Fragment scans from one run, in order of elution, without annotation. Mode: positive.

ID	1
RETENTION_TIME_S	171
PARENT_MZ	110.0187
pk 81.938 11
pk 89.507 57
pk 98.512 100
pk 99.013 70
pk 110.021 99
END

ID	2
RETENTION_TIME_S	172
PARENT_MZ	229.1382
pk 167.105 3
pk 173.096 2
pk 186.001 1
pk 213.113 4
pk 229.138 100
END

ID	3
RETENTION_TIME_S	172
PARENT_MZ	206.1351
pk 102.053 4
pk 117.091 19
pk 128.990 5
pk 131.106 29
pk 163.933 4
pk 170.117 2
pk 188.127 10
pk 189.152 4
pk 206.139 100
END

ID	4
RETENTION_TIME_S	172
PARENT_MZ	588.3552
pk 133.089 23
pk 262.166 40
pk 263.092 26
pk 306.190 100
pk 307.195 17
pk 350.212 37
pk 353.209 16
pk 373.712 22
pk 373.928 24
pk 381.030 10
pk 394.214 21
pk 394.246 94
pk 395.246 19
pk 396.213 15
pk 414.913 8
pk 438.265 29
pk 438.309 17
pk 439.255 24
pk 440.265 9
pk 464.743 21
pk 476.222 12
pk 482.296 10
pk 526.329 28
pk 532.694 23
pk 546.357 40
pk 547.334 45
pk 552.077 16
pk 554.326 11
pk 557.217 17
pk 569.205 18
pk 569.342 30
pk 574.359 16
pk 585.282 68
pk 585.313 41
pk 586.291 66
pk 588.349 79
END

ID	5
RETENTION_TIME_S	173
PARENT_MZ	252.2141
pk 131.105 24
pk 173.129 16
pk 206.144 14
pk 207.156 100
pk 208.163 14
pk 210.082 12
pk 211.064 9
END

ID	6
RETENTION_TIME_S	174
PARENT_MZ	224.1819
pk 117.077 11
pk 117.089 8
pk 131.109 26
pk 131.961 6
pk 132.108 8
pk 143.009 7
pk 180.083 10
pk 181.963 4
pk 203.004 5
pk 207.160 100
pk 208.161 10
pk 224.179 7
END

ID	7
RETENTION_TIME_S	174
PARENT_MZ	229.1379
pk 168.144 1
pk 186.956 1
pk 189.085 1
pk 210.112 1
pk 213.114 1
pk 229.140 100
END

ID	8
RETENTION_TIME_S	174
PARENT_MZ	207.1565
pk 102.055 11
pk 103.077 16
pk 117.090 15
pk 118.081 5
pk 131.055 23
pk 131.107 92
pk 135.070 12
pk 166.099 15
pk 170.114 31
pk 188.127 48
pk 207.154 100
END

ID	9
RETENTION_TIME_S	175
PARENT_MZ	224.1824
pk 104.994 20
pk 131.106 60
pk 141.993 6
pk 169.193 4
pk 175.126 8
pk 201.061 8
pk 207.159 100
pk 208.164 10
END

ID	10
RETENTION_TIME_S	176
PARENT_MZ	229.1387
pk 98.976 2
pk 145.927 2
pk 210.970 1
pk 229.140 100
END

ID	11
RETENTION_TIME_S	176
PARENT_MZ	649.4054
pk 174.113 18
pk 177.093 17
pk 215.147 13
pk 218.133 35
pk 249.150 11
pk 262.169 26
pk 287.108 14
pk 304.110 17
pk 306.189 81
pk 343.195 12
pk 348.921 16
pk 350.215 49
pk 351.014 13
pk 352.132 11
pk 388.436 14
pk 394.243 86
pk 395.240 23
pk 407.936 13
pk 411.206 12
pk 422.046 12
pk 430.922 12
pk 438.279 41
pk 439.101 11
pk 439.282 24
pk 440.287 12
pk 482.300 40
pk 483.303 14
pk 526.317 17
pk 570.356 12
pk 590.385 22
pk 632.387 100
pk 633.391 70
pk 634.398 21
pk 644.296 13
pk 647.304 19
pk 647.584 13
END

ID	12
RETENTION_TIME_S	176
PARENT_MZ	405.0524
pk 99.047 22
pk 104.989 25
pk 133.081 12
pk 150.115 26
pk 167.001 17
pk 169.075 17
pk 203.032 20
pk 225.012 100
pk 225.111 26
pk 226.097 33
pk 227.013 19
pk 242.174 35
pk 264.166 23
pk 287.067 22
pk 301.011 18
pk 385.188 17
pk 389.107 14
pk 400.891 22
END

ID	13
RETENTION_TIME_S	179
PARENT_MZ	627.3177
pk 157.133 3
pk 195.087 2
pk 217.117 2
pk 222.900 1
pk 262.894 3
pk 264.103 3
pk 301.007 2
pk 347.701 3
pk 373.087 2
pk 385.901 4
pk 451.154 2
pk 464.262 3
pk 481.309 2
pk 492.923 2
pk 509.139 3
pk 519.330 2
pk 520.813 1
pk 569.312 15
pk 569.883 1
pk 570.320 4
pk 587.821 3
pk 609.349 2
pk 616.990 1
pk 624.292 3
pk 624.358 8
pk 627.317 100
END

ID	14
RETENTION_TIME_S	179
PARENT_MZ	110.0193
pk 77.997 27
pk 82.995 6
pk 83.092 10
pk 99.017 29
pk 110.018 100
END

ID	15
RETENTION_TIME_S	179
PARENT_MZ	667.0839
pk 168.076 8
pk 239.038 8
pk 273.145 7
pk 274.933 7
pk 288.943 5
pk 289.947 7
pk 296.936 7
pk 309.955 10
pk 318.817 6
pk 321.205 5
pk 337.192 7
pk 350.206 5
pk 353.963 5
pk 375.970 5
pk 393.968 7
pk 404.214 5
pk 457.966 5
pk 460.158 9
pk 477.995 6
pk 478.217 5
pk 494.185 6
pk 510.214 6
pk 540.004 7
pk 565.314 5
pk 576.962 7
pk 583.202 5
pk 594.330 5
pk 597.100 6
pk 622.024 100
pk 623.024 18
pk 632.365 8
pk 648.235 6
pk 660.319 5
pk 664.183 7
pk 664.371 5
pk 665.079 5
END

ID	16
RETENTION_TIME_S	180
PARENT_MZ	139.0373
pk 121.006 7
pk 121.028 100
pk 139.038 100
END

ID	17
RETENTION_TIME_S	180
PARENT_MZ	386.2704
pk 147.100 14
pk 155.101 28
pk 176.121 4
pk 185.089 17
pk 191.127 34
pk 205.144 24
pk 215.064 20
pk 237.160 13
pk 248.160 18
pk 293.171 20
pk 311.210 9
pk 334.948 13
pk 336.201 17
pk 351.040 8
pk 353.706 19
pk 358.184 15
pk 365.202 16
pk 365.328 12
pk 366.223 17
pk 367.226 12
pk 369.243 100
pk 370.233 34
pk 370.276 21
pk 371.245 9
pk 386.273 43
END

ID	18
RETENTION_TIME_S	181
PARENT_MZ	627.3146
pk 110.073 100
pk 233.123 40
pk 300.005 56
pk 319.150 45
pk 324.220 51
pk 341.049 58
pk 352.186 97
pk 407.991 51
pk 411.041 57
pk 415.022 48
pk 445.152 57
pk 500.256 58
pk 535.327 69
pk 539.894 92
pk 567.281 58
pk 568.822 52
pk 569.329 38
pk 570.097 80
pk 607.351 43
pk 611.218 60
pk 616.322 35
pk 622.621 48
pk 622.713 48
pk 624.369 93
pk 625.019 51
pk 625.364 41
END

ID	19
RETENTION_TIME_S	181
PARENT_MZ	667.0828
pk 207.110 8
pk 217.082 5
pk 227.931 6
pk 235.113 5
pk 236.091 9
pk 245.155 6
pk 248.918 7
pk 263.179 5
pk 269.927 7
pk 288.969 9
pk 301.158 8
pk 307.111 6
pk 315.835 4
pk 331.959 4
pk 351.959 5
pk 393.967 5
pk 398.914 8
pk 438.116 4
pk 456.221 4
pk 477.989 5
pk 482.177 7
pk 498.096 8
pk 501.154 5
pk 529.992 4
pk 532.212 5
pk 539.987 5
pk 558.037 6
pk 574.268 7
pk 589.368 7
pk 602.340 6
pk 622.029 100
pk 623.032 18
pk 649.390 6
pk 664.353 6
pk 664.931 7
pk 665.385 12
END

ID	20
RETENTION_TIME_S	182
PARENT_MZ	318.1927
pk 87.061 25
pk 89.062 34
pk 103.074 23
pk 131.070 21
pk 133.085 100
pk 134.085 10
pk 151.100 12
pk 154.094 18
pk 175.081 12
pk 177.112 86
pk 190.054 10
pk 193.054 26
pk 221.137 16
pk 226.127 12
pk 231.996 19
pk 240.154 12
pk 254.182 10
pk 263.795 17
pk 301.168 21
pk 303.226 16
END

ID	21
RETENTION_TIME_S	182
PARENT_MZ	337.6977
pk 89.060 51
pk 90.063 20
pk 130.048 54
pk 130.085 48
pk 131.950 33
pk 145.080 30
pk 166.086 41
pk 171.079 38
pk 177.108 50
pk 178.121 34
pk 189.040 23
pk 207.118 32
pk 232.137 42
pk 233.074 39
pk 279.864 14
pk 285.956 25
pk 315.163 41
pk 315.662 44
pk 318.691 24
pk 329.185 100
pk 329.686 38
pk 330.715 6
END

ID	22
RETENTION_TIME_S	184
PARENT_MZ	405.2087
pk 89.059 15
pk 146.089 4
pk 160.077 19
pk 173.999 11
pk 218.136 7
pk 228.131 26
pk 323.199 14
pk 345.356 10
pk 350.209 5
pk 369.173 23
pk 374.737 24
pk 380.199 10
pk 381.226 15
pk 394.258 16
pk 403.333 16
pk 405.206 100
END

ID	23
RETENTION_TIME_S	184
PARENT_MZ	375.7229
pk 133.085 37
pk 158.116 25
pk 213.165 23
pk 239.150 27
pk 240.176 15
pk 262.156 27
pk 287.147 24
pk 292.162 24
pk 306.201 37
pk 308.205 26
pk 336.194 100
pk 338.209 26
pk 340.146 29
pk 342.036 30
pk 350.135 18
pk 352.239 50
pk 355.325 17
pk 359.151 29
pk 359.199 25
pk 361.325 37
pk 367.778 22
END

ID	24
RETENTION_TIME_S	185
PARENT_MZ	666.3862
pk 86.096 7
pk 119.087 6
pk 183.008 6
pk 191.092 6
pk 232.152 6
pk 237.131 9
pk 239.136 6
pk 247.932 8
pk 265.087 6
pk 272.915 5
pk 275.067 8
pk 277.182 5
pk 290.924 9
pk 309.956 5
pk 310.110 6
pk 325.221 5
pk 331.965 7
pk 335.193 5
pk 357.746 5
pk 377.675 5
pk 382.254 6
pk 411.986 6
pk 412.203 5
pk 413.260 6
pk 413.978 6
pk 424.262 7
pk 475.997 8
pk 558.028 8
pk 575.128 5
pk 621.959 5
pk 622.027 100
pk 623.059 7
pk 626.887 5
pk 649.366 6
pk 650.006 10
pk 650.371 5
END

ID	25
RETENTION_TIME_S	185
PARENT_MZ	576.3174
pk 103.039 70
pk 131.068 86
pk 187.139 51
pk 191.088 56
pk 206.106 41
pk 233.036 34
pk 235.120 34
pk 236.121 34
pk 287.790 11
pk 291.168 83
pk 334.105 31
pk 334.228 43
pk 349.182 28
pk 356.813 44
pk 367.193 20
pk 375.238 48
pk 392.970 13
pk 426.269 45
pk 429.281 41
pk 440.891 50
pk 449.265 41
pk 473.129 14
pk 483.283 31
pk 498.271 34
pk 501.046 35
pk 513.295 93
pk 516.222 48
pk 529.856 37
pk 538.900 21
pk 541.137 52
pk 557.291 64
pk 558.200 42
pk 559.297 100
pk 566.901 70
pk 573.346 36
END

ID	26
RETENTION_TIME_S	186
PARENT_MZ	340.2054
pk 89.057 38
pk 133.085 100
pk 133.154 4
pk 177.133 6
pk 178.115 16
pk 207.129 12
pk 209.078 17
pk 220.018 17
pk 221.132 38
pk 222.142 16
pk 241.155 19
pk 257.123 14
pk 264.157 26
pk 268.997 16
pk 275.133 17
pk 283.168 12
pk 293.138 17
pk 303.098 14
pk 314.212 13
pk 324.709 5
pk 338.178 10
pk 340.209 16
END

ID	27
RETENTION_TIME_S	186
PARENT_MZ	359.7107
pk 89.056 44
pk 133.086 35
pk 166.087 43
pk 177.109 43
pk 185.126 35
pk 188.099 100
pk 188.186 9
pk 195.132 43
pk 199.092 13
pk 210.123 66
pk 221.128 14
pk 229.014 23
pk 232.128 51
pk 250.084 52
pk 259.168 55
pk 265.161 28
pk 293.069 51
pk 301.124 15
pk 303.207 21
pk 316.909 35
pk 320.014 11
pk 337.164 58
pk 340.211 42
pk 340.712 39
pk 347.140 40
pk 351.189 61
pk 351.224 13
pk 351.254 6
pk 351.704 52
pk 357.210 22
pk 358.010 42
END

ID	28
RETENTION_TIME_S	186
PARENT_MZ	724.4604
pk 110.096 61
pk 131.068 57
pk 133.089 62
pk 175.094 100
pk 185.091 58
pk 207.081 64
pk 221.135 45
pk 235.034 35
pk 250.106 73
pk 314.784 68
pk 381.062 60
pk 387.103 28
pk 425.075 63
pk 436.119 59
pk 439.107 45
pk 444.495 37
pk 490.115 58
pk 504.897 45
pk 513.322 38
pk 513.801 16
pk 535.218 13
pk 536.537 14
pk 605.232 28
pk 622.718 29
pk 630.982 45
pk 639.745 33
pk 698.919 16
END

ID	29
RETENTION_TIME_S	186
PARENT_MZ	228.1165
pk 93.070 13
pk 119.086 12
pk 145.961 17
pk 181.123 11
pk 182.126 9
pk 182.978 9
pk 211.132 18
pk 228.119 100
END

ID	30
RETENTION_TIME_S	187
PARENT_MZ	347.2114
pk 89.063 5
pk 103.038 6
pk 113.055 3
pk 133.085 11
pk 140.072 5
pk 151.094 3
pk 159.116 5
pk 163.096 2
pk 164.101 4
pk 170.154 100
pk 171.158 15
pk 177.111 3
pk 195.984 4
pk 204.070 3
pk 214.181 37
pk 215.189 4
pk 219.107 3
pk 227.061 3
pk 228.117 3
pk 267.187 4
pk 313.100 2
pk 328.153 5
pk 329.207 2
END

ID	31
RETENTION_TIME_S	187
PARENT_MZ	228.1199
pk 85.100 10
pk 114.969 8
pk 151.001 11
pk 163.074 11
pk 163.109 7
pk 181.117 10
pk 181.879 4
pk 182.106 4
pk 186.952 6
pk 190.992 9
pk 195.103 13
pk 200.115 9
pk 209.043 13
pk 228.121 100
END

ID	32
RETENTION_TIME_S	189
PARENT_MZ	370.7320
pk 89.064 32
pk 103.035 9
pk 116.077 9
pk 130.082 5
pk 133.086 100
pk 134.949 4
pk 155.095 10
pk 170.153 8
pk 177.110 37
pk 221.140 11
pk 222.116 6
pk 222.141 8
pk 252.166 11
pk 265.161 21
pk 266.157 12
pk 309.189 11
pk 309.233 8
pk 311.192 7
pk 320.198 3
pk 327.186 11
pk 334.137 9
pk 335.212 9
pk 340.187 7
pk 345.103 7
pk 350.202 9
pk 351.208 9
pk 352.150 8
pk 353.232 9
pk 354.217 6
pk 362.220 13
END

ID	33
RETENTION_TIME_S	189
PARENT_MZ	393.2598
pk 133.088 100
pk 177.114 61
pk 178.041 11
pk 221.135 41
pk 270.173 29
pk 294.853 61
pk 294.890 61
pk 309.147 51
pk 309.191 50
pk 311.160 24
pk 327.211 29
pk 336.785 37
pk 346.989 64
pk 352.221 19
pk 353.221 67
pk 355.231 57
pk 359.155 33
pk 363.106 78
pk 373.162 24
pk 373.210 61
pk 374.137 25
pk 376.326 27
pk 391.182 43
pk 391.305 36
END

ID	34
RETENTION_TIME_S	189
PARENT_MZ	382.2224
pk 86.094 31
pk 87.052 39
pk 87.081 25
pk 89.059 100
pk 90.064 33
pk 133.084 35
pk 134.090 47
pk 144.079 28
pk 146.048 15
pk 166.085 28
pk 177.109 26
pk 183.076 24
pk 188.102 24
pk 196.085 15
pk 201.088 23
pk 210.122 32
pk 217.140 32
pk 221.132 25
pk 227.140 30
pk 232.128 27
pk 233.068 22
pk 240.069 25
pk 250.048 17
pk 262.129 27
pk 271.155 30
pk 303.165 19
pk 337.257 22
pk 343.161 16
pk 363.134 25
pk 363.299 23
pk 373.218 48
END

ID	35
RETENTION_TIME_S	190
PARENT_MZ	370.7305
pk 89.059 100
pk 91.073 27
pk 103.037 58
pk 133.087 26
pk 147.066 34
pk 177.117 35
pk 179.945 13
pk 191.142 9
pk 192.091 17
pk 206.990 14
pk 208.137 32
pk 211.145 18
pk 243.158 35
pk 268.187 21
pk 270.098 26
pk 293.890 14
pk 295.171 19
pk 296.207 34
pk 297.164 20
pk 301.173 25
pk 307.188 25
pk 317.130 12
pk 328.902 4
pk 334.141 20
pk 345.178 13
pk 351.203 32
pk 353.042 7
pk 353.068 8
pk 353.214 16
pk 355.224 26
pk 358.664 16
pk 369.101 25
END

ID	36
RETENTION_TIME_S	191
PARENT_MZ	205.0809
pk 102.053 8
pk 154.996 6
pk 170.120 5
pk 188.125 11
pk 205.081 100
END

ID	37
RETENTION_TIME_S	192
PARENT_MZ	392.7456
pk 89.060 26
pk 90.064 10
pk 102.065 15
pk 103.036 9
pk 117.097 15
pk 132.005 13
pk 133.087 100
pk 134.091 15
pk 135.105 10
pk 149.023 12
pk 150.038 10
pk 175.098 10
pk 177.109 59
pk 179.112 13
pk 190.073 12
pk 195.122 15
pk 199.120 14
pk 221.139 19
pk 224.162 10
pk 243.142 13
pk 254.138 14
pk 265.160 44
pk 271.098 12
pk 305.139 19
pk 323.863 10
pk 327.214 15
pk 331.173 10
pk 333.066 12
pk 352.192 16
pk 363.237 13
pk 384.229 39
pk 384.748 24
pk 385.234 23
pk 391.189 11
END

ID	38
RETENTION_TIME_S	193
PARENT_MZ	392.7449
pk 89.059 21
pk 103.039 18
pk 133.085 100
pk 134.089 15
pk 137.097 12
pk 155.100 34
pk 177.111 27
pk 193.197 19
pk 199.117 21
pk 199.180 22
pk 207.028 15
pk 207.118 19
pk 223.150 12
pk 227.182 18
pk 244.091 18
pk 255.046 23
pk 261.159 24
pk 262.155 15
pk 263.153 17
pk 265.163 18
pk 279.165 15
pk 280.115 14
pk 302.674 16
pk 308.082 11
pk 311.163 13
pk 329.172 19
pk 335.136 12
pk 353.201 16
pk 384.235 19
pk 384.737 24
END

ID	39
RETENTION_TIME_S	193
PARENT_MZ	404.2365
pk 89.060 23
pk 103.037 36
pk 130.091 40
pk 133.087 27
pk 170.152 31
pk 171.157 23
pk 177.105 26
pk 193.047 100
pk 194.048 17
pk 194.859 9
pk 199.092 25
pk 214.176 44
pk 215.175 13
pk 217.103 43
pk 237.932 29
pk 247.113 20
pk 254.147 34
pk 279.065 12
pk 309.052 25
pk 310.972 12
pk 325.952 20
pk 329.920 34
pk 345.880 26
pk 364.837 25
pk 368.207 38
pk 369.151 10
pk 387.164 61
END

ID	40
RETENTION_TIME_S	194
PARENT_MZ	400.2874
pk 89.066 11
pk 133.086 18
pk 137.075 14
pk 139.048 7
pk 177.114 15
pk 193.046 5
pk 205.145 20
pk 220.158 12
pk 233.092 18
pk 239.874 22
pk 244.887 17
pk 261.169 13
pk 283.086 15
pk 290.919 17
pk 305.082 11
pk 314.969 12
pk 323.181 19
pk 329.979 15
pk 342.094 16
pk 379.053 10
pk 383.272 100
pk 385.276 11
pk 389.742 17
END

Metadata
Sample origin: Homo sapiens
MS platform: maXis
Preparation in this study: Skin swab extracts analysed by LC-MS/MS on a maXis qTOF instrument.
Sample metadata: material: skin swab extract
Study: skin swabs
